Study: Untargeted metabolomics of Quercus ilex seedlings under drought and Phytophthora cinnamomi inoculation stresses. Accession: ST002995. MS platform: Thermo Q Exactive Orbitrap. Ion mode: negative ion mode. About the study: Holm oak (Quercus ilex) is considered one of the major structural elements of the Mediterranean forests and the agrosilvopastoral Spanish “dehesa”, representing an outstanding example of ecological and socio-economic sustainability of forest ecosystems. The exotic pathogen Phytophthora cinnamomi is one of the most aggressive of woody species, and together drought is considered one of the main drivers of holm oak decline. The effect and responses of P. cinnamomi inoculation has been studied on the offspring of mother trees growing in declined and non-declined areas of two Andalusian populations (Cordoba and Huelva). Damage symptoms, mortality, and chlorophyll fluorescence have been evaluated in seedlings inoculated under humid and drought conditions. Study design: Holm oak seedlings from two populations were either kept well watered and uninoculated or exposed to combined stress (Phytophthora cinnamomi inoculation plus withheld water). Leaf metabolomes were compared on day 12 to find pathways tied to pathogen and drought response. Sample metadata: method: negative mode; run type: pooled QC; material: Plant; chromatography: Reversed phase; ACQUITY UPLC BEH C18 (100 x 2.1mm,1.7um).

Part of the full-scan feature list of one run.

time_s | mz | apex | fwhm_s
423 | 767.1440 | 1.1e6 | 3
423 | 503.2117 | 8.3e5 | 4
423 | 667.2365 | 6.3e5 | 5
423 | 495.2083 | 5.4e5 | 3
424 | 531.1140 | 2.6e6 | 3
424 | 605.1848 | 2.2e6 | 4
424 | 537.1974 | 2.2e6 | 4
424 | 435.2238 | 1.6e6 | 4
424 | 475.2186 | 1.3e6 | 7
424 | 289.1057 | 1.1e6 | 4
424 | 607.2035 | 1.1e6 | 5
424 | 617.2608 | 9.1e5 | 3
424 | 495.1504 | 8.5e5 | 5
425 | 223.1338 | 2.3e6 | 4
425 | 549.1585 | 1.6e6 | 4
425 | 335.1110 | 1.3e6 | 3
425 | 571.1796 | 1.2e6 | 6
425 | 365.1003 | 7.4e5 | 3
425 | 475.1245 | 6.4e5 | 3
425 | 357.0929 | 5.3e5 | 3
425 | 579.1482 | 4.5e5 | 4
426 | 583.1664 | 4.6e6 | 4
426 | 273.0768 | 4.4e6 | 4
426 | 513.2313 | 3.7e6 | 4
426 | 497.1664 | 2.8e6 | 3
426 | 737.1333 | 1.8e6 | 3
426 | 559.2184 | 1.4e6 | 3
426 | 441.1915 | 1.3e6 | 5
426 | 387.0696 | 1.1e6 | 4
426 | 509.1792 | 9.7e5 | 4
426 | 651.1545 | 9.0e5 | 3
426 | 497.2015 | 8.5e5 | 7
426 | 605.1535 | 8.5e5 | 4
426 | 705.2758 | 5.6e5 | 3
426 | 435.1293 | 5.5e5 | 3
426 | 555.1849 | 4.6e5 | 4
427 | 431.1920 | 2.3e6 | 5
427 | 529.1687 | 1.5e6 | 4
427 | 485.1664 | 1.3e6 | 4
427 | 435.0930 | 8.6e5 | 3
427 | 493.2291 | 6.9e5 | 3
427 | 531.2233 | 6.5e5 | 4
427 | 563.1430 | 5.3e5 | 5
427 | 593.1297 | 4.5e6 | 4
427 | 643.1662 | 1.9e6 | 3
427 | 243.1600 | 1.5e6 | 9
427 | 619.2603 | 1.3e6 | 5
427 | 597.2550 | 1.1e6 | 5
427 | 603.2654 | 8.3e5 | 4
427 | 501.1978 | 6.2e5 | 6
427 | 517.2287 | 5.9e5 | 15
427 | 465.1764 | 5.9e5 | 7
428 | 511.2180 | 1.8e6 | 7
428 | 567.1349 | 1.6e6 | 4
428 | 463.2551 | 1.5e6 | 8
428 | 452.1673 | 1.4e6 | 4
428 | 455.2133 | 1.3e6 | 3
428 | 613.2861 | 1.2e6 | 4
428 | 266.9188 | 1.0e6 | 18
428 | 569.2028 | 1.0e6 | 3
428 | 655.2816 | 5.5e5 | 3
428 | 669.2610 | 4.9e5 | 5
428 | 603.2443 | 4.9e5 | 5
428 | 579.2057 | 4.5e5 | 7
429 | 567.3382 | 3.9e6 | 5
429 | 659.2705 | 3.9e6 | 4
429 | 611.1952 | 2.2e6 | 3
429 | 635.3258 | 1.4e6 | 4
429 | 236.0961 | 1.3e6 | 3
429 | 581.1870 | 1.2e6 | 4
429 | 481.2289 | 1.1e6 | 6
429 | 299.1861 | 7.2e5 | 4
429 | 521.3317 | 5.1e5 | 4
430 | 573.2184 | 2.5e6 | 3
430 | 523.2391 | 2.1e6 | 4
430 | 419.2286 | 1.8e6 | 4
430 | 809.3023 | 1.3e6 | 3
430 | 627.2653 | 1.3e6 | 10
430 | 537.2186 | 1.2e6 | 3
430 | 487.2162 | 8.4e5 | 4
430 | 675.3591 | 6.4e5 | 4
430 | 411.1659 | 5.3e5 | 3
430 | 591.2268 | 4.5e5 | 4
431 | 559.2003 | 4.6e6 | 5
431 | 503.2135 | 1.9e6 | 4
431 | 463.1246 | 1.4e6 | 3
431 | 201.1131 | 1.4e6 | 3
431 | 445.2075 | 1.4e6 | 5
431 | 543.1846 | 1.0e6 | 6
431 | 576.1983 | 6.6e5 | 4
431 | 577.1589 | 6.0e5 | 5
431 | 619.3329 | 5.7e5 | 6
432 | 589.2499 | 4.7e6 | 7
432 | 603.1903 | 1.7e6 | 4
432 | 657.2372 | 1.4e6 | 6
432 | 615.2443 | 1.2e6 | 4
432 | 609.1245 | 5.5e5 | 3
432 | 496.2087 | 5.5e5 | 7
432 | 587.1742 | 4.7e5 | 4
432 | 187.1339 | 4.7e5 | 4
432 | 477.2339 | 1.9e6 | 8
432 | 795.2866 | 9.4e5 | 4
432 | 537.2534 | 5.6e5 | 4
433 | 545.2228 | 2.7e6 | 4
433 | 195.0661 | 1.2e6 | 4
433 | 601.2284 | 1.1e6 | 6
433 | 223.1338 | 1.1e6 | 7
433 | 643.1660 | 8.4e5 | 4
433 | 226.9274 | 8.1e5 | 31
433 | 575.2313 | 6.3e5 | 4
433 | 537.1610 | 5.9e5 | 5
434 | 521.2235 | 4.2e6 | 4
434 | 525.2335 | 2.4e6 | 4
434 | 611.2706 | 1.6e6 | 4
434 | 589.2117 | 1.0e6 | 4
434 | 531.1138 | 9.8e5 | 7
434 | 533.2601 | 8.5e5 | 5
434 | 471.1507 | 8.4e5 | 3
434 | 475.2185 | 8.0e5 | 5
434 | 603.2652 | 5.9e5 | 5
434 | 613.2109 | 5.7e5 | 3
435 | 407.3012 | 2.4e6 | 4
435 | 595.2393 | 2.3e6 | 4
435 | 441.1915 | 1.5e6 | 5
435 | 505.2291 | 1.1e6 | 5
435 | 423.0722 | 1.1e6 | 4
435 | 537.2338 | 8.8e5 | 3
435 | 505.1717 | 7.5e5 | 4
435 | 615.2656 | 7.0e5 | 3
435 | 487.1974 | 6.2e5 | 5
435 | 241.1445 | 5.9e5 | 4
435 | 555.1851 | 5.5e5 | 4
435 | 583.2392 | 5.1e5 | 6
435 | 725.2233 | 4.8e5 | 5
435 | 743.1806 | 4.5e5 | 3
436 | 499.1821 | 4.9e6 | 3
436 | 545.2001 | 2.7e6 | 4
436 | 565.2491 | 1.5e6 | 4
436 | 579.1747 | 1.2e6 | 4
436 | 483.2006 | 1.2e6 | 4
436 | 549.2338 | 9.2e5 | 3
436 | 248.9708 | 6.9e5 | 64
436 | 497.1658 | 6.1e5 | 4
436 | 209.0947 | 6.0e5 | 6
436 | 613.1873 | 6.0e5 | 4
436 | 535.2754 | 6.0e5 | 7
436 | 617.2221 | 5.8e5 | 3
436 | 565.1589 | 5.4e5 | 3
436 | 705.2765 | 5.0e5 | 3
436 | 593.1298 | 4.4e6 | 4
436 | 521.2022 | 1.6e6 | 4
436 | 549.2548 | 1.0e6 | 4
436 | 599.2340 | 8.1e5 | 3
436 | 639.1354 | 7.4e5 | 6
436 | 707.1227 | 7.3e5 | 6
436 | 523.2175 | 7.1e5 | 12
436 | 593.2814 | 6.4e5 | 4
436 | 300.9317 | 4.8e5 | 17
436 | 509.2410 | 4.4e5 | 8
437 | 180.9729 | 4.9e6 | 42
437 | 491.2838 | 3.2e6 | 7
437 | 423.2963 | 3.0e6 | 6
437 | 520.9096 | 2.7e6 | 18
437 | 513.2315 | 1.4e6 | 5
437 | 415.1972 | 1.3e6 | 4
437 | 216.9282 | 8.1e5 | 32
437 | 389.1814 | 7.8e5 | 4
437 | 322.9136 | 6.7e5 | 29
437 | 775.3182 | 4.5e5 | 7
438 | 515.2126 | 1.3e6 | 4
438 | 553.2286 | 7.6e5 | 5
439 | 257.0818 | 3.6e6 | 3
439 | 371.0744 | 3.5e6 | 3
439 | 651.1348 | 1.4e6 | 4
439 | 623.1403 | 9.8e5 | 3
439 | 479.2129 | 7.2e5 | 6
440 | 663.2632 | 2.7e6 | 4
440 | 113.0242 | 9.7e5 | 423
440 | 561.2910 | 8.2e5 | 11
440 | 693.2482 | 7.7e5 | 3
440 | 731.2513 | 7.2e5 | 3
441 | 643.1828 | 3.5e6 | 5
441 | 579.1378 | 3.3e6 | 4
441 | 969.4177 | 2.7e6 | 3
441 | 112.9813 | 2.7e6 | 8
441 | 524.1981 | 2.5e6 | 4
441 | 627.1665 | 1.9e6 | 5
441 | 505.2081 | 1.9e6 | 3
441 | 573.1841 | 1.3e6 | 3
441 | 167.1078 | 1.2e6 | 4
441 | 339.0927 | 1.2e6 | 4
441 | 126.8041 | 1.0e6 | 4
441 | 611.2703 | 9.3e5 | 4
441 | 551.2699 | 8.4e5 | 7
441 | 637.1659 | 7.9e5 | 4
441 | 508.2434 | 6.2e5 | 3
441 | 606.1240 | 5.7e5 | 4
441 | 535.2195 | 1.1e6 | 3
441 | 475.2888 | 8.5e5 | 4
441 | 463.2194 | 7.6e5 | 5
